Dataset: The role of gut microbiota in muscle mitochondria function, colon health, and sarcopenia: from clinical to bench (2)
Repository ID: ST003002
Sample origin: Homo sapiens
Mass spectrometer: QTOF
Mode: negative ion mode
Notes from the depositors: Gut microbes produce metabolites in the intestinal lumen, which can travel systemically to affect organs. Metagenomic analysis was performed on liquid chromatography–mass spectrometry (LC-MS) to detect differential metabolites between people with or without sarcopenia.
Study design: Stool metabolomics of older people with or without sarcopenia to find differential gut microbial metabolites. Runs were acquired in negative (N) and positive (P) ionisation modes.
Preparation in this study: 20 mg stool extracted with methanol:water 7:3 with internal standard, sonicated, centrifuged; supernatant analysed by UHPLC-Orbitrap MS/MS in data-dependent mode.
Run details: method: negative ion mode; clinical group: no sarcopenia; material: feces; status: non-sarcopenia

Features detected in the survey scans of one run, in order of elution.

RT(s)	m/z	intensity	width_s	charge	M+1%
158	223.843	5.6e2	5	-	-
158	451.134	4.5e2	2	-	-
158	119.037	3.2e2	5	-	-
159	325.538	1.4e3	5	1	30
159	239.056	3.4e2	4	-	-
159	124.892	3.3e2	3	-	-
159	170.884	5.7e2	30	-	-
159	403.172	4.0e2	3	-	-
160	232.119	9.0e2	3	-	-
160	154.014	7.2e2	3	-	-
160	145.862	4.1e2	28	-	-
160	99.926	4.1e2	4	-	-
160	162.056	3.5e2	4	-	-
160	119.947	3.2e2	3	-	-
160	184.885	4.7e2	6	-	-
160	206.046	3.9e2	5	-	-
160	186.883	3.3e2	7	-	-
160	955.968	3.0e2	5	-	-
161	183.113	3.5e2	2	-	-
161	305.033	9.0e2	4	-	-
161	222.952	6.6e2	26	-	-
161	241.108	5.7e2	2	-	-
161	255.936	3.5e2	5	-	-
162	293.150	1.0e3	4	-	-
162	291.087	6.6e2	2	-	-
162	254.949	3.2e2	7	-	-
163	295.129	7.9e2	2	-	-
163	412.081	5.0e2	3	-	-
163	269.913	4.4e2	21	-	-
163	245.895	3.7e2	12	-	-
163	712.361	9.9e2	3	-	-
163	311.113	9.6e2	3	-	-
163	217.851	3.4e2	9	-	-
163	203.091	3.3e2	4	-	-
163	283.263	3.2e2	6	-	-
164	198.907	4.1e2	19	-	-
164	177.845	6.7e2	29	-	-
164	316.187	6.0e2	8	-	-
164	243.896	5.9e2	21	-	-
164	289.071	3.8e2	3	-	-
165	263.140	6.9e2	3	-	-
165	119.051	2.8e2	3	-	-
165	385.916	6.9e2	2	-	-
165	351.938	6.5e2	2	-	-
165	101.025	6.5e2	3	-	-
165	387.914	5.1e2	2	-	-
165	261.053	5.1e2	3	-	-
165	286.176	4.6e2	4	-	-
165	166.866	4.3e2	29	-	-
165	1036.993	2.3e2	3	-	-
166	349.941	9.3e2	3	-	-
166	184.883	3.6e2	19	-	-
166	122.894	9.5e2	30	-	-
166	557.292	6.7e2	3	-	-
166	188.986	3.4e2	4	-	-
167	95.051	4.1e2	2	-	-
167	244.175	4.0e2	2	-	-
167	226.036	5.8e2	3	-	-
167	341.892	4.8e2	2	-	-
167	343.889	4.5e2	2	-	-
168	222.077	9.1e2	3	-	-
168	225.929	8.7e2	30	-	-
168	201.889	6.0e2	21	-	-
168	130.943	3.4e2	9	-	-
168	343.198	1.1e3	4	-	-
168	168.887	9.3e2	29	-	-
168	214.880	3.7e2	13	-	-
169	305.033	5.1e2	4	-	-
169	203.886	4.1e2	18	-	-
169	255.936	3.1e2	11	-	-
169	955.965	2.9e2	5	-	-
169	983.990	2.5e2	4	-	-
169	192.958	6.9e2	23	-	-
170	186.856	2.9e2	3	-	-
170	486.256	1.4e3	4	1	27
170	217.850	3.6e2	4	-	-
171	123.045	1.1e3	3	-	-
171	195.933	5.1e2	29	-	-
171	187.098	4.9e2	49	-	-
171	219.978	1.2e3	31	-	-
171	181.839	4.0e2	18	-	-
171	286.176	3.5e2	4	-	-
172	549.799	3.4e2	3	-	-
173	568.774	1.0e3	3	2	55
173	220.846	4.3e2	23	-	-
173	124.891	3.5e2	3	-	-
173	261.007	9.5e2	4	-	-
173	141.017	5.7e2	30	-	-
173	1040.585	4.4e2	2	-	-
173	556.765	3.8e2	3	-	-
173	537.779	3.4e2	2	-	-
174	555.766	4.0e2	2	-	-
174	451.106	8.7e2	2	-	-
174	113.062	3.7e2	4	-	-
174	961.498	2.7e2	2	-	-
175	955.967	3.1e2	4	-	-
175	983.990	2.7e2	5	-	-
176	338.127	6.2e2	2	-	-
176	119.037	3.4e2	8	-	-
177	411.083	8.3e2	3	-	-
177	178.051	3.1e2	2	-	-
177	251.030	1.2e3	3	-	-
177	147.033	9.7e2	3	-	-
177	188.035	7.3e2	3	-	-
177	370.881	6.5e2	2	-	-
177	261.124	6.5e2	5	-	-
177	269.041	5.0e2	3	-	-
177	135.046	4.4e2	4	-	-
177	144.045	3.8e2	3	-	-
177	330.910	3.5e2	2	-	-
178	325.994	3.9e2	2	-	-
178	181.839	2.9e2	3	-	-
178	261.088	9.7e2	3	-	-
178	287.023	9.5e2	4	-	-
178	281.856	4.0e2	2	-	-
178	443.064	2.8e2	2	-	-
179	119.018	8.8e2	3	-	-
179	279.859	5.2e2	2	-	-
179	223.843	5.9e2	19	-	-
179	425.104	4.6e2	2	-	-
179	119.947	4.0e2	3	-	-
180	243.897	5.5e2	9	-	-
180	197.903	4.1e2	41	-	-
180	195.771	4.0e2	3	-	-
181	383.098	5.9e2	3	-	-
181	357.214	4.8e2	3	-	-
181	222.830	7.4e2	47	-	-
181	267.087	5.3e2	2	-	-
182	137.025	1.0e3	7	-	-
182	303.031	9.2e2	3	-	-
182	347.918	7.8e2	3	-	-
182	246.015	7.1e2	4	-	-
182	241.041	7.0e2	3	-	-
182	585.286	4.1e2	2	-	-
182	341.071	4.0e2	2	-	-
182	268.059	1.1e3	3	-	-
182	265.085	7.3e2	3	-	-
182	82.071	5.8e2	2	-	-
182	145.062	5.2e2	3	-	-
182	203.832	4.2e2	47	-	-
182	344.045	3.9e2	2	-	-
182	230.103	3.5e2	2	-	-
183	344.182	1.2e3	3	-	-
183	259.118	6.4e2	4	-	-
183	266.995	3.2e2	2	-	-
183	305.914	9.8e2	3	-	-
183	177.056	6.1e2	3	-	-
183	193.815	4.5e2	128	-	-
183	203.886	4.4e2	5	-	-
183	78.959	3.5e2	10	-	-
184	363.119	8.3e2	4	-	-
184	223.061	7.2e2	3	-	-
184	473.160	6.5e2	2	-	-
184	281.066	5.4e2	3	-	-
184	341.890	4.5e2	2	-	-
184	255.232	2.7e2	7	-	-
184	229.098	7.5e2	3	-	-
184	307.912	6.4e2	3	-	-
185	352.066	1.3e3	3	-	-
185	451.910	1.3e3	3	-	-
185	449.912	1.3e3	3	-	-
185	617.110	6.5e2	3	-	-
185	334.056	6.2e2	2	-	-
185	349.092	6.0e2	2	-	-
185	453.906	4.5e2	2	-	-
185	243.124	4.2e2	12	-	-
185	955.968	3.1e2	18	-	-
185	159.066	1.3e3	3	-	-
185	209.046	1.2e3	4	-	-
185	588.120	6.7e2	3	-	-
185	594.107	5.0e2	2	-	-
185	393.893	3.6e2	47	-	-
186	335.924	3.6e2	4	-	-
186	277.155	9.2e2	3	-	-
186	158.847	6.6e2	10	-	-
186	265.988	5.4e2	3	-	-
186	439.001	4.7e2	2	-	-
186	983.990	3.5e2	6	-	-
186	515.283	3.3e2	2	-	-
187	105.035	1.6e3	4	-	-
187	109.030	1.5e3	4	-	-
187	93.035	1.3e3	3	-	-
187	196.025	7.6e2	3	-	-
187	401.053	7.5e2	3	-	-
187	493.080	7.1e2	2	-	-
187	309.887	6.1e2	3	-	-
187	303.087	6.1e2	2	-	-
187	358.013	4.1e2	2	-	-
187	278.909	4.0e2	3	-	-
187	392.181	3.6e2	3	-	-
187	208.999	1.5e3	4	-	-
187	236.018	1.2e3	4	-	-
187	429.948	1.1e3	3	-	-
187	270.989	9.8e2	4	-	-
187	233.043	8.1e2	4	-	-
187	404.029	6.2e2	3	-	-
187	293.915	6.2e2	5	-	-
187	108.022	6.2e2	3	-	-
187	123.045	6.1e2	4	-	-
187	309.029	5.5e2	4	-	-
187	276.913	5.3e2	3	-	-
187	210.996	5.3e2	3	-	-
187	287.959	3.7e2	3	-	-
187	373.888	3.7e2	5	-	-
187	346.976	3.6e2	3	-	-
187	299.113	3.5e2	3	-	-
187	85.066	3.2e2	4	-	-
187	340.897	3.0e2	2	-	-
188	338.900	5.6e2	3	-	-
188	295.912	4.2e2	4	-	-
188	284.984	3.9e2	3	-	-
188	435.130	3.8e2	2	-	-
188	371.892	6.2e2	5	-	-
188	342.004	3.3e2	3	-	-
189	187.861	8.1e2	47	-	-
189	383.097	7.9e2	3	-	-
189	91.056	7.3e2	4	-	-
189	343.103	6.2e2	5	-	-
189	700.314	4.2e2	3	-	-
190	473.098	1.5e3	3	-	-
190	259.816	1.1e3	47	-	-
190	189.858	4.7e2	47	-	-
190	163.040	4.1e2	6	-	-
190	357.214	3.9e2	2	-	-
190	435.151	1.2e3	3	-	-
191	179.841	7.5e2	47	-	-
191	201.834	7.0e2	15	-	-
191	516.212	7.5e2	2	-	-
191	250.108	5.5e2	2	-	-
192	209.949	8.0e2	20	-	-
192	277.155	4.1e2	2	-	-
192	331.118	3.6e2	2	-	-
193	209.082	6.1e2	2	-	-
193	166.866	3.7e2	13	-	-
193	217.851	4.4e2	5	-	-
193	145.862	3.5e2	12	-	-
193	214.880	2.6e2	4	-	-
194	266.995	9.6e2	4	-	-
194	241.108	8.1e2	4	-	-
194	179.035	7.1e2	6	-	-
194	121.066	6.5e2	6	-	-
194	236.057	4.2e2	2	-	-
194	289.071	1.1e3	3	-	-
194	215.093	3.9e2	10	-	-
195	143.071	1.3e3	40	-	-
195	231.069	1.2e3	3	-	-
195	410.035	9.6e2	2	-	-
195	412.031	5.7e2	2	-	-
195	450.005	4.5e2	2	-	-
195	333.134	1.1e3	3	-	-
195	567.148	9.2e2	3	-	-
195	267.087	7.3e2	3	-	-
195	396.129	5.2e2	2	-	-
195	369.109	4.1e2	2	-	-
195	78.959	3.1e2	16	-	-
196	327.051	1.1e3	3	-	-
196	258.819	3.1e2	6	-	-
196	357.213	8.9e2	4	-	-
196	225.113	6.3e2	5	-	-
196	319.081	4.2e2	3	-	-
197	243.081	7.4e2	3	-	-
197	203.092	4.7e2	2	-	-
197	330.203	4.1e2	4	-	-
197	185.082	3.5e2	3	-	-
197	381.191	4.7e2	2	-	-
197	291.988	3.4e2	5	-	-
198	198.907	3.7e2	14	-	-
198	203.886	3.6e2	11	-	-
198	245.895	3.4e2	10	-	-
198	255.232	3.0e2	4	-	-
198	223.843	6.3e2	17	-	-
198	253.108	4.5e2	6	-	-
198	220.846	4.1e2	13	-	-
198	173.082	2.5e2	7	-	-
199	563.139	1.2e3	4	1	37
199	243.897	5.2e2	10	-	-
199	217.108	4.6e2	8	-	-
199	201.888	5.9e2	11	-	-
199	625.213	4.8e2	3	-	-
199	232.975	2.6e2	4	-	-
200	367.907	1.5e3	3	-	-
200	146.966	1.2e3	79	-	-
200	141.017	6.7e2	24	-	-
200	184.884	3.8e2	4	-	-
200	514.892	3.0e2	4	-	-
200	227.129	1.5e3	3	-	-
200	252.051	9.0e2	3	-	-
200	625.139	8.5e2	4	-	-
200	137.025	7.7e2	3	-	-
200	371.901	4.8e2	2	-	-
200	165.912	4.6e2	14	-	-
200	163.076	4.1e2	3	-	-
200	503.250	3.6e2	3	-	-
200	201.025	3.5e2	7	-	-
200	983.990	2.9e2	9	-	-
201	223.061	2.8e2	2	-	-
201	357.214	8.9e2	4	-	-
201	311.881	4.9e2	2	-	-
202	277.155	1.2e3	4	-	-
202	555.164	6.0e2	2	-	-
202	85.066	4.6e2	4	-	-
202	313.878	4.4e2	2	-	-
202	377.136	5.4e2	2	-	-
203	221.046	3.7e2	2	-	-
203	563.836	4.8e2	3	-	-
203	514.940	3.9e2	2	-	-
204	525.862	1.3e3	4	-	-
204	512.992	1.0e3	4	-	-
204	539.910	6.8e2	3	-	-
204	359.030	6.5e2	3	-	-
204	299.149	6.0e2	3	-	-
204	883.901	5.8e2	2	-	-
204	514.983	5.3e2	3	-	-
204	361.028	3.4e2	2	-	-
204	487.014	3.4e2	3	-	-
204	543.913	3.3e2	2	-	-
204	537.913	7.2e2	3	-	-
204	881.904	6.0e2	2	-	-
204	537.029	4.3e2	2	-	-
205	119.947	5.4e2	14	-	-
205	524.868	6.0e2	4	-	-
205	698.335	5.2e2	3	-	-
206	486.257	4.6e2	4	-	-
206	287.023	4.3e2	4	-	-
206	300.192	3.4e2	2	-	-
206	393.893	3.0e2	13	-	-
206	127.077	4.1e2	12	-	-
206	554.282	3.7e2	5	-	-
206	198.907	3.5e2	5	-	-
207	616.231	8.3e2	2	-	-
207	85.066	5.0e2	3	-	-
207	553.236	4.7e2	2	-	-
207	230.140	9.6e2	2	-	-
207	589.212	8.5e2	2	-	-
207	107.051	4.6e2	2	-	-
208	333.947	8.2e2	2	-	-
208	369.923	7.6e2	2	-	-
208	101.025	7.3e2	4	-	-
208	371.920	6.8e2	3	-	-
208	201.889	6.3e2	12	-	-
208	343.101	4.9e2	3	-	-
208	335.943	4.8e2	2	-	-
208	469.079	6.7e2	3	-	-
208	177.845	5.9e2	7	-	-
209	247.118	4.5e2	4	-	-
209	217.851	3.2e2	16	-	-
209	179.841	6.3e2	26	-	-
210	103.921	5.1e2	21	-	-
210	89.007	2.8e2	3	-	-
210	244.064	5.5e2	2	-	-
210	185.028	5.5e2	4	-	-
210	243.895	4.0e2	12	-	-
210	184.097	2.6e2	2	-	-
211	275.028	4.8e2	3	-	-
211	131.039	1.2e3	3	-	-
211	178.834	7.7e2	92	-	-
211	350.891	7.1e2	3	-	-
211	116.051	6.3e2	3	-	-
211	309.999	4.9e2	2	-	-
211	287.023	4.2e2	3	-	-
211	172.040	4.0e2	2	-	-
211	983.992	3.6e2	18	-	-
211	173.081	2.6e2	4	-	-
212	801.185	8.3e2	4	-	-
212	201.113	6.6e2	13	-	-
212	128.051	6.5e2	2	-	-
212	352.888	6.4e2	2	-	-
212	185.082	2.5e2	3	-	-
212	224.826	5.6e2	25	-	-
212	85.066	5.4e2	6	-	-
212	406.197	4.5e2	2	-	-
212	831.194	3.6e2	3	-	-
212	268.953	2.8e2	4	-	-
213	672.139	1.1e3	3	1	29
213	215.092	5.0e2	3	-	-
213	171.066	3.6e2	7	-	-
213	707.112	3.4e2	3	-	-
213	645.121	1.2e3	4	1	29
213	176.837	8.5e2	58	-	-
213	577.155	6.6e2	3	-	-
213	261.088	5.1e2	2	-	-
213	283.071	3.5e2	2	-	-
213	129.056	2.6e2	9	-	-
214	351.975	1.4e3	3	-	-
214	168.887	5.0e2	28	-	-
214	197.903	5.3e2	30	-	-
214	389.948	4.5e2	3	-	-
214	321.145	4.4e2	2	-	-
215	222.830	5.8e2	26	-	-
215	243.899	4.4e2	6	-	-
215	201.025	4.0e2	12	-	-
215	321.905	3.9e2	5	-	-
215	256.822	2.8e2	3	-	-
216	119.053	1.6e3	20	-	-
216	285.928	7.8e2	18	-	-
216	505.133	5.4e2	2	-	-
216	198.907	3.9e2	6	-	-
216	146.091	3.7e2	11	-	-
216	97.960	3.3e2	6	-	-
216	343.103	3.1e2	2	-	-
